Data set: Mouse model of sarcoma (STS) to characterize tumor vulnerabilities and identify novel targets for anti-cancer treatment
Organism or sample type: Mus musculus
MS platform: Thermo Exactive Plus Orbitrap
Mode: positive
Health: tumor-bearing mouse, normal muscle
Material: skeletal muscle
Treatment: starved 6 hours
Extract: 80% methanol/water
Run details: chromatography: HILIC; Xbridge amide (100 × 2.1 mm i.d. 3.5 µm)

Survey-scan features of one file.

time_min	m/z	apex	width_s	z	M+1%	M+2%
8.16	213.124	1.2e5	7	-	-	-
8.16	716.182	8.3e4	5	-	-	-
8.16	246.109	6.4e4	6	-	-	-
8.16	425.045	5.4e4	14	-	-	-
8.16	118.098	5.0e4	9	-	-	-
8.16	367.198	3.7e4	5	-	-	-
8.16	132.127	3.0e4	13	-	-	-
8.16	178.036	2.6e4	13	-	-	-
8.16	270.145	2.5e4	5	-	-	-
8.16	96.044	2.4e4	27	-	-	-
8.16	127.026	2.2e4	13	-	-	-
8.16	253.148	2.1e4	13	-	-	-
8.18	329.159	1.6e5	12	-	-	-
8.18	160.097	1.1e5	14	-	-	-
8.18	129.066	3.4e4	12	-	-	-
8.18	171.006	3.1e4	13	-	-	-
8.18	132.089	2.6e4	10	-	-	-
8.18	206.139	2.6e4	9	-	-	-
8.18	148.004	2.4e4	12	-	-	-
8.18	132.062	2.3e4	9	-	-	-
8.20	133.074	4.4e5	13	-	-	-
8.20	343.162	2.8e5	8	1	16	-
8.20	84.081	2.1e5	35	-	-	-
8.20	198.097	2.0e5	5	-	-	-
8.20	279.039	1.8e5	5	-	-	-
8.20	189.087	1.0e5	10	-	-	-
8.20	263.062	8.6e4	5	-	-	-
8.20	132.085	8.1e4	12	-	-	-
8.20	260.044	6.0e4	5	-	-	-
8.20	102.066	5.3e4	51	-	-	-
8.20	125.000	5.3e4	13	-	-	-
8.20	240.096	5.1e4	5	-	-	-
8.20	132.094	4.4e4	13	-	-	-
8.20	244.067	4.2e4	6	-	-	-
8.20	232.130	3.6e4	5	-	-	-
8.20	316.995	3.6e4	5	-	-	-
8.20	206.114	3.6e4	5	-	-	-
8.20	248.097	3.4e4	8	-	-	-
8.20	85.076	3.3e4	15	-	-	-
8.20	399.347	3.2e4	15	-	-	-
8.20	134.117	3.2e4	12	-	-	-
8.20	370.118	3.1e4	8	-	-	-
8.20	578.417	3.0e4	12	-	-	-
8.20	296.144	2.9e4	20	-	-	-
8.20	354.285	2.8e4	20	-	-	-
8.20	237.028	2.8e4	5	-	-	-
8.20	392.288	2.7e4	13	-	-	-
8.20	430.042	2.5e4	12	-	-	-
8.20	325.044	2.4e4	15	-	-	-
8.20	200.103	2.3e4	15	-	-	-
8.20	283.149	2.3e4	12	-	-	-
8.20	172.072	2.2e4	6	-	-	-
8.22	174.088	2.9e5	15	1	8	-
8.22	285.156	2.3e5	13	1	14	-
8.22	288.203	1.5e5	11	-	-	-
8.22	187.127	1.0e5	67	-	-	-
8.22	132.084	9.7e4	12	-	-	-
8.22	184.066	9.0e4	6	-	-	-
8.22	132.066	8.6e4	5	-	-	-
8.22	180.087	7.6e4	6	-	-	-
8.22	133.083	6.1e4	9	-	-	-
8.22	412.185	6.1e4	6	-	-	-
8.22	359.157	4.9e4	5	-	-	-
8.22	288.119	3.2e4	8	-	-	-
8.22	208.133	2.3e4	12	-	-	-
8.22	147.113	2.2e4	11	-	-	-
8.22	186.087	2.1e4	12	-	-	-
8.24	310.177	3.3e5	8	1	16	-
8.24	266.124	2.6e5	7	-	-	-
8.24	286.140	1.5e5	9	-	-	-
8.24	90.091	8.9e4	13	-	-	-
8.24	141.084	8.6e4	7	-	-	-
8.24	154.942	3.7e4	12	-	-	-
8.24	192.160	3.7e4	13	-	-	-
8.24	88.022	3.1e4	13	-	-	-
8.24	288.106	2.9e4	7	-	-	-
8.24	193.119	2.7e4	5	-	-	-
8.24	97.040	2.4e4	13	-	-	-
8.24	124.039	2.4e4	10	-	-	-
8.24	251.124	2.1e4	10	-	-	-
8.26	309.130	3.0e5	9	1	14	-
8.26	292.083	8.0e4	5	-	-	-
8.26	117.102	8.0e4	11	-	-	-
8.26	132.068	5.5e4	7	-	-	-
8.26	257.125	4.8e4	7	-	-	-
8.26	238.093	3.8e4	7	-	-	-
8.26	160.046	3.7e4	8	-	-	-
8.26	126.055	3.2e4	14	-	-	-
8.26	162.149	2.6e4	13	-	-	-
8.26	205.127	2.5e4	14	-	-	-
8.26	230.140	2.3e4	10	-	-	-
8.26	218.984	2.2e4	10	-	-	-
8.28	206.056	3.6e5	13	1	7	-
8.28	158.013	3.3e5	15	-	-	-
8.28	116.986	1.9e5	16	-	-	-
8.28	178.059	1.1e5	11	-	-	-
8.28	259.104	1.1e5	8	-	-	-
8.28	252.108	9.3e4	7	-	-	-
8.28	184.067	8.6e4	11	-	-	-
8.28	204.087	8.4e4	9	-	-	-
8.28	142.948	5.4e4	14	-	-	-
8.28	101.008	4.7e4	16	-	-	-
8.28	262.051	4.7e4	9	-	-	-
8.28	367.140	4.3e4	9	-	-	-
8.28	301.151	3.9e4	5	-	-	-
8.28	331.112	3.7e4	5	-	-	-
8.28	179.991	3.6e4	12	-	-	-
8.28	104.992	3.5e4	14	-	-	-
8.28	213.160	2.9e4	13	-	-	-
8.28	172.097	2.7e4	11	-	-	-
8.28	298.097	2.6e4	12	-	-	-
8.31	152.048	1.4e5	14	-	-	-
8.31	304.162	1.3e5	5	-	-	-
8.31	435.161	1.2e5	5	-	-	-
8.31	315.143	1.1e5	10	-	-	-
8.31	236.150	1.0e5	15	-	-	-
8.31	349.100	8.7e4	10	-	-	-
8.31	143.036	7.7e4	14	-	-	-
8.31	144.033	7.6e4	15	-	-	-
8.31	97.991	7.3e4	20	-	-	-
8.31	222.029	6.8e4	11	-	-	-
8.31	128.082	6.7e4	14	-	-	-
8.31	167.049	6.2e4	21	-	-	-
8.31	388.227	5.5e4	25	-	-	-
8.31	327.009	5.5e4	27	-	-	-
8.31	329.006	4.9e4	15	-	-	-
8.31	197.104	4.7e4	8	-	-	-
8.31	166.108	4.7e4	5	-	-	-
8.31	122.081	4.5e4	14	-	-	-
8.31	138.055	4.1e4	11	-	-	-
8.31	145.076	4.0e4	14	-	-	-
8.31	91.054	4.0e4	18	-	-	-
8.31	313.144	3.9e4	16	-	-	-
8.31	140.069	3.8e4	14	-	-	-
8.31	249.064	3.8e4	10	-	-	-
8.31	155.974	3.8e4	14	-	-	-
8.31	166.052	3.7e4	11	-	-	-
8.31	221.020	3.5e4	21	-	-	-
8.31	149.056	3.5e4	5	-	-	-
8.31	100.024	3.1e4	12	-	-	-
8.31	175.119	3.1e4	11	-	-	-
8.31	165.114	2.9e4	14	-	-	-
8.31	143.038	2.8e4	11	-	-	-
8.31	371.316	2.8e4	21	-	-	-
8.31	346.198	2.5e4	8	-	-	-
8.31	177.007	2.3e4	10	-	-	-
8.33	127.098	3.6e5	13	-	-	-
8.33	93.045	1.4e5	10	-	-	-
8.33	199.181	1.3e5	67	-	-	-
8.33	150.090	1.1e5	8	-	-	-
8.33	116.082	1.1e5	8	-	-	-
8.33	120.102	1.0e5	9	-	-	-
8.33	125.108	9.1e4	12	-	-	-
8.33	131.118	8.7e4	15	-	-	-
8.33	72.081	8.5e4	19	-	-	-
8.33	104.071	8.4e4	14	-	-	-
8.33	127.123	7.2e4	15	-	-	-
8.33	82.014	5.7e4	15	-	-	-
8.33	156.084	5.5e4	9	-	-	-
8.33	185.071	5.1e4	13	-	-	-
8.33	143.118	4.8e4	14	-	-	-
8.33	154.045	4.6e4	13	-	-	-
8.33	111.055	4.6e4	17	-	-	-
8.33	126.091	4.4e4	12	-	-	-
8.33	372.188	2.8e4	5	-	-	-
8.33	82.065	2.8e4	25	-	-	-
8.33	155.082	2.3e4	13	-	-	-
8.33	200.023	2.1e4	11	-	-	-
8.33	174.128	2.1e4	13	-	-	-
8.35	95.060	2.9e5	5	-	-	-
8.35	83.060	2.4e5	5	-	-	-
8.35	260.197	1.8e5	10	-	-	-
8.35	276.156	1.6e5	6	-	-	-
8.35	157.074	1.1e5	17	-	-	-
8.37	475.203	5.3e5	6	1	26	-
8.37	109.076	4.1e5	3	-	-	-
8.37	246.088	3.5e5	5	-	-	-
8.37	114.061	3.4e5	7	-	-	-
8.37	82.052	1.9e5	7	-	-	-
8.37	192.077	1.5e5	6	-	-	-
8.37	111.068	1.2e5	6	-	-	-
8.37	325.082	1.2e5	5	-	-	-
8.37	143.082	1.1e5	11	-	-	-
8.39	241.172	5.5e5	10	-	-	-
8.39	93.045	5.5e5	6	-	-	-
8.39	152.082	4.1e5	7	-	-	-
8.39	253.096	3.8e5	7	-	-	-
8.39	138.066	2.8e5	6	-	-	-
8.39	245.106	2.4e5	7	-	-	-
8.39	505.183	1.6e5	3	-	-	-
8.39	166.098	1.2e5	6	-	-	-
8.39	336.140	1.2e5	8	-	-	-
8.39	146.071	1.1e5	6	-	-	-
8.39	268.103	9.6e4	5	-	-	-
8.39	96.065	7.6e4	7	-	-	-
8.39	94.052	5.0e4	7	-	-	-
8.39	72.043	3.6e4	7	-	-	-
8.41	489.219	4.5e5	7	1	14	-
8.41	255.145	1.9e5	10	-	-	-
8.41	81.043	1.8e5	6	-	-	-
8.41	213.101	1.5e5	9	-	-	-
8.41	82.052	1.1e5	7	-	-	-
8.41	72.044	8.2e4	7	-	-	-
8.41	108.067	7.7e4	3	-	-	-
8.41	158.053	6.1e4	9	-	-	-
8.41	581.126	5.3e4	7	-	-	-
8.42	194.092	5.2e5	6	-	-	-
8.42	503.235	4.7e5	7	1	29	-
8.42	424.196	4.1e5	10	-	-	-
8.42	96.068	3.5e5	8	-	-	-
8.42	180.114	3.2e5	6	-	-	-
8.42	121.567	2.5e5	7	-	-	-
8.42	252.114	2.5e5	6	-	-	-
8.42	339.098	2.4e5	8	-	-	-
8.42	81.044	2.3e5	6	-	-	-
8.42	150.103	2.1e5	7	-	-	-
8.42	97.076	2.1e5	6	-	-	-
8.42	323.120	2.0e5	6	-	-	-
8.42	223.119	1.9e5	6	-	-	-
8.42	589.176	1.8e5	6	-	-	-
8.42	382.149	1.5e5	6	-	-	-
8.42	179.129	1.4e5	5	-	-	-
8.42	687.469	1.3e5	7	-	-	-
8.42	428.177	1.2e5	7	-	-	-
8.42	125.071	1.2e5	5	-	-	-
8.42	235.169	9.6e4	29	-	-	-
8.42	668.160	7.9e4	9	-	-	-
8.42	152.567	6.6e4	6	-	-	-
8.42	154.073	4.6e4	6	-	-	-
8.42	135.055	3.9e4	6	-	-	-
8.44	149.047	1.4e5	7	-	-	-
8.44	171.090	9.4e4	13	-	-	-
8.46	522.204	5.3e5	7	1	23	-
8.46	325.113	2.8e5	6	-	-	-
8.46	85.028	1.1e5	6	-	-	-
8.46	487.166	9.4e4	6	-	-	-
8.46	127.039	8.6e4	8	-	-	-
8.46	279.077	7.2e4	5	-	-	-
8.48	119.090	1.8e5	5	-	-	-
8.48	372.199	1.6e5	13	-	-	-
8.48	438.211	9.7e4	12	-	-	-
8.48	97.029	9.6e4	5	-	-	-
8.48	236.150	8.9e4	24	-	-	-
8.48	219.134	7.6e4	6	-	-	-
8.48	527.158	7.0e4	7	-	-	-
8.48	145.050	5.9e4	4	-	-	-
8.48	425.199	5.5e4	12	-	-	-
8.48	297.088	3.9e4	6	-	-	-
8.48	184.082	3.8e4	6	-	-	-
8.48	185.070	3.7e4	5	-	-	-
8.48	82.998	3.4e4	25	-	-	-
8.50	318.203	1.1e5	7	-	-	-
8.50	482.199	9.0e4	6	-	-	-
8.50	150.078	7.4e4	6	-	-	-
8.50	173.021	7.1e4	24	-	-	-
8.50	243.027	4.6e4	24	-	-	-
8.50	313.144	4.3e4	25	-	-	-
8.50	184.090	4.0e4	6	-	-	-
8.50	141.005	3.7e4	26	-	-	-
8.50	118.082	2.9e4	10	-	-	-
8.50	125.028	2.3e4	24	-	-	-
8.52	127.098	3.1e5	8	-	-	-
8.52	90.055	3.0e5	10	-	-	-
8.52	274.187	2.5e5	7	-	-	-
8.52	174.088	2.0e5	8	-	-	-
8.52	84.081	2.0e5	27	-	-	-
8.52	112.087	1.9e5	27	-	-	-
8.52	133.074	1.8e5	8	-	-	-
8.52	101.071	1.5e5	26	-	-	-
8.52	206.055	1.3e5	19	-	-	-
8.52	152.048	1.3e5	25	-	-	-
8.52	70.065	1.2e5	27	-	-	-
8.52	252.144	1.2e5	8	-	-	-
8.52	139.098	1.2e5	6	-	-	-
8.52	241.031	1.1e5	10	-	-	-
8.52	164.128	1.0e5	10	-	-	-
8.52	189.135	7.7e4	12	-	-	-
8.52	79.021	7.4e4	58	-	-	-
8.52	127.123	6.9e4	26	-	-	-
8.52	195.122	6.9e4	25	-	-	-
8.52	219.175	6.8e4	30	-	-	-
8.52	262.129	6.5e4	11	-	-	-
8.52	299.127	6.3e4	27	-	-	-
8.52	229.144	6.0e4	27	-	-	-
8.52	163.116	5.8e4	13	-	-	-
8.52	243.074	5.2e4	22	-	-	-
8.52	82.014	4.9e4	25	-	-	-
8.52	160.097	4.8e4	9	-	-	-
8.52	142.134	4.6e4	5	-	-	-
8.52	128.082	4.5e4	24	-	-	-
8.52	177.958	4.4e4	22	-	-	-
8.52	429.041	4.4e4	24	-	-	-
8.52	388.228	4.3e4	25	-	-	-
8.52	114.055	4.0e4	25	-	-	-
8.52	165.114	4.0e4	23	-	-	-
8.52	243.678	3.8e4	5	-	-	-
8.52	289.162	3.8e4	6	-	-	-
8.52	145.097	3.7e4	6	-	-	-
8.52	184.065	3.5e4	5	-	-	-
8.52	94.065	3.4e4	11	-	-	-
8.52	88.022	3.3e4	25	-	-	-
8.52	416.287	3.2e4	12	-	-	-
8.52	230.158	3.0e4	21	-	-	-
8.52	349.074	2.7e4	9	-	-	-
8.52	249.156	2.6e4	15	-	-	-
8.52	164.092	2.6e4	11	-	-	-
8.52	158.072	2.6e4	26	-	-	-
8.52	143.995	2.4e4	24	-	-	-
8.52	734.570	2.4e4	15	-	-	-
8.52	166.055	2.3e4	24	-	-	-
8.52	118.123	2.3e4	23	-	-	-
8.52	215.158	2.0e4	24	-	-	-
8.54	422.225	7.0e4	4	-	-	-
8.54	223.075	6.8e4	8	-	-	-
8.54	187.001	6.6e4	26	-	-	-
8.54	308.092	6.1e4	22	-	-	-
8.54	529.972	5.5e4	24	1	22	-
8.54	164.009	4.8e4	24	-	-	-
8.54	148.061	4.7e4	22	-	-	-
8.54	327.009	4.1e4	24	-	-	-
8.54	192.160	4.0e4	25	-	-	-
8.54	748.298	3.9e4	5	-	-	-
8.54	147.113	3.8e4	12	-	-	-
8.54	134.118	3.7e4	9	-	-	-
8.54	102.055	3.7e4	24	-	-	-
8.54	123.040	3.4e4	24	-	-	-
8.54	399.347	3.2e4	23	-	-	-
8.54	96.044	3.1e4	25	-	-	-
8.54	89.079	2.9e4	24	-	-	-
8.54	314.112	2.9e4	5	-	-	-
8.54	350.059	2.9e4	22	-	-	-
8.54	444.032	2.8e4	21	-	-	-
8.54	450.019	2.8e4	21	-	-	-
8.54	383.070	2.8e4	7	-	-	-
8.54	116.082	2.6e4	16	-	-	-
8.54	118.090	2.4e4	18	-	-	-
8.54	159.077	2.4e4	20	-	-	-
8.54	184.046	2.3e4	24	-	-	-
8.54	509.007	2.3e4	21	-	-	-
8.54	338.988	2.3e4	21	-	-	-
8.54	203.007	2.0e4	21	-	-	-
8.54	307.084	2.0e4	21	-	-	-
8.54	208.170	2.0e4	23	-	-	-
8.57	246.181	2.4e5	11	1	10	-
8.57	104.071	1.1e5	22	-	-	-
8.57	298.138	9.1e4	8	-	-	-
8.57	248.160	8.8e4	8	-	-	-
8.57	341.004	7.5e4	24	-	-	-
8.57	846.869	3.6e4	8	-	-	-
8.57	849.652	2.9e4	8	-	-	-
8.57	345.078	2.4e4	15	-	-	-
8.57	128.018	2.4e4	22	-	-	-
8.57	261.037	2.4e4	20	-	-	-
8.57	148.004	2.2e4	21	-	-	-
8.59	304.162	4.3e4	7	-	-	-
8.59	846.583	4.0e4	6	-	-	-
8.59	852.148	3.5e4	8	2	76	-
8.59	333.177	3.0e4	8	-	-	-
8.59	850.867	2.4e4	8	-	-	-
8.59	848.441	2.3e4	13	-	-	-
8.59	849.869	2.3e4	10	-	-	-
8.61	129.102	2.5e5	10	1	8	-
8.61	375.224	1.1e5	7	-	-	-
8.61	188.116	6.1e4	7	-	-	-
8.61	846.656	4.0e4	9	-	-	-
8.61	852.362	3.7e4	11	-	-	-
8.61	848.226	3.6e4	11	-	-	-
8.61	852.294	3.5e4	9	-	-	-
8.61	849.441	3.4e4	10	2	119	-
8.61	852.006	2.9e4	10	-	-	-
8.61	159.016	2.4e4	21	-	-	-
8.61	795.472	2.4e4	10	-	-	-
8.61	354.285	2.3e4	23	-	-	-
8.61	853.719	2.3e4	7	-	-	-
8.64	262.151	1.8e5	10	1	9	-
8.64	262.140	1.7e5	10	-	-	-
8.64	400.145	1.7e5	7	-	-	-
8.64	148.097	1.6e5	11	-	-	-
8.64	484.277	1.6e5	7	1	24	-
8.64	708.256	6.7e4	7	-	-	-
8.64	290.146	4.4e4	10	-	-	-
8.64	195.969	4.2e4	24	-	-	-
8.64	154.059	3.6e4	21	-	-	-
8.64	849.725	3.4e4	10	-	-	-
8.64	136.048	3.3e4	21	-	-	-
8.64	730.238	3.2e4	6	-	-	-
8.64	848.513	2.9e4	14	-	-	-
8.64	846.726	2.9e4	11	-	-	-
8.64	260.186	2.8e4	20	-	-	-
8.64	848.152	2.6e4	6	-	-	-
8.64	416.226	2.6e4	7	-	-	-
8.64	853.934	2.5e4	8	-	-	-
8.64	851.007	2.4e4	8	-	-	-
8.64	849.582	2.2e4	10	-	-	-
8.66	234.145	1.8e5	7	1	11	-
8.66	319.162	2.9e4	9	-	-	-
8.66	848.368	2.8e4	10	-	-	-
8.68	684.256	2.7e5	7	1	29	-
8.68	85.029	1.1e5	7	-	-	-
8.68	97.029	1.1e5	7	-	-	-
